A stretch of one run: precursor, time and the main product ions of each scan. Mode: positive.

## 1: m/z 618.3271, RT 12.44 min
[128.142 10],[135.005 9],[226.953 15],[256.049 9],[289.105 8],[299.027 15],[315.059 54],[316.062 22],[317.058 47],[318.058 17],[333.067 86],[334.072 10],[335.068 34],[343.071 9],[382.412 8],[389.240 8],[412.924 9],[435.889 9],[455.505 9],[481.827 9],[521.224 100],[522.224 39],[522.594 10],[523.227 31],[524.231 14],[548.892 9],[554.393 10],[562.257 21],[563.261 11],[577.288 81],[578.295 28],[579.286 53],[579.401 8],[580.284 8],[615.442 10],[615.573 14]

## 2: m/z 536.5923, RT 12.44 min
[128.954 36],[130.991 43],[144.933 36],[153.986 39],[213.792 47],[226.962 44],[254.282 39],[259.115 50],[265.959 38],[270.315 48],[281.292 41],[282.279 43],[282.314 39],[284.293 86],[285.314 45],[286.300 51],[298.305 35],[312.364 44],[336.938 72],[337.813 39],[345.981 41],[347.178 40],[355.288 50],[360.071 36],[381.805 62],[404.909 35],[453.796 33],[462.330 46],[471.793 73],[494.545 41],[499.291 61],[513.787 37],[533.249 37],[533.336 98],[533.547 48],[534.559 100]

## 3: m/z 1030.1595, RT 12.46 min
[226.951 22],[227.958 5],[229.903 5],[272.190 6],[294.940 6],[297.766 6],[352.907 6],[369.297 5],[430.917 10],[480.919 5],[494.562 16],[495.567 9],[495.657 5],[496.584 5],[498.896 6],[522.597 100],[522.653 7],[523.602 35],[524.610 11],[555.242 6],[686.160 6],[702.850 7],[724.479 7],[741.025 6],[745.598 5],[826.484 6],[861.600 5],[863.482 8],[864.599 6],[867.535 6],[924.931 5],[953.794 7],[1011.619 8],[1022.302 5],[1026.649 5],[1027.660 6]

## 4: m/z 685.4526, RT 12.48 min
[158.913 24],[158.966 47],[173.150 24],[177.139 25],[211.089 21],[226.954 68],[240.278 28],[255.171 23],[260.954 19],[269.953 19],[283.268 20],[322.243 20],[329.025 21],[341.022 19],[350.396 20],[352.904 23],[362.926 55],[369.137 23],[386.353 22],[404.157 19],[420.283 29],[566.890 39],[572.992 24],[576.455 25],[638.437 31],[641.997 24],[669.680 20],[681.290 20],[683.437 100],[683.530 22],[683.894 21]

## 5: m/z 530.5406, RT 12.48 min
[62.935 28],[127.039 23],[156.968 21],[158.960 27],[165.103 22],[226.953 100],[294.944 23],[327.346 30],[352.900 26],[359.008 22],[359.121 21],[362.930 28],[397.020 21],[431.919 26],[454.161 22],[460.779 26],[466.993 35],[488.480 23],[496.340 26],[498.909 24],[528.157 30],[528.539 23]

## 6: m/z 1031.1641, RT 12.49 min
[127.151 3],[216.937 4],[218.940 3],[226.949 6],[256.173 3],[315.188 3],[352.892 3],[366.188 3],[371.153 4],[387.171 3],[430.920 5],[489.180 3],[494.573 12],[495.571 12],[497.111 3],[512.827 4],[517.429 3],[522.598 100],[523.398 3],[523.603 44],[524.620 9],[525.593 3],[583.245 4],[584.875 4],[586.459 3],[620.000 4],[675.475 3],[703.489 3],[858.746 4],[863.496 5],[886.483 4],[893.808 4],[896.795 7],[964.793 3],[1028.793 4],[1029.643 5]

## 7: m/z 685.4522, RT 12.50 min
[144.076 18],[158.971 24],[176.132 16],[226.953 100],[226.994 19],[277.202 19],[282.321 16],[294.953 16],[343.135 21],[344.129 17],[354.905 16],[361.378 15],[362.929 17],[407.009 17],[413.882 16],[430.908 16],[467.942 17],[494.577 18],[510.571 20],[511.390 20],[530.555 26],[548.174 15],[548.966 16],[556.892 27],[570.388 16],[600.495 16],[614.939 19],[620.529 18],[634.896 16],[651.438 16],[681.455 16],[681.548 23],[682.586 16],[683.430 26],[683.532 16],[683.841 16]

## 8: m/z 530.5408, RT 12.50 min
[158.965 29],[226.951 100],[228.962 23],[252.878 35],[273.077 24],[294.953 26],[340.257 23],[362.932 37],[363.796 22],[370.253 23],[377.741 32],[430.915 18],[464.514 22],[482.521 22],[488.484 20],[488.884 20],[528.349 23],[528.552 61]

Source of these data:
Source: Cyanobacteria
Mass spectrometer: maXis
Preparation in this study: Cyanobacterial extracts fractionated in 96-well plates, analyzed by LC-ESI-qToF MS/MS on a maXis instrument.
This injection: method: LC-ESI-qToF MS/MS, maXis
Title: Cyanobacteria
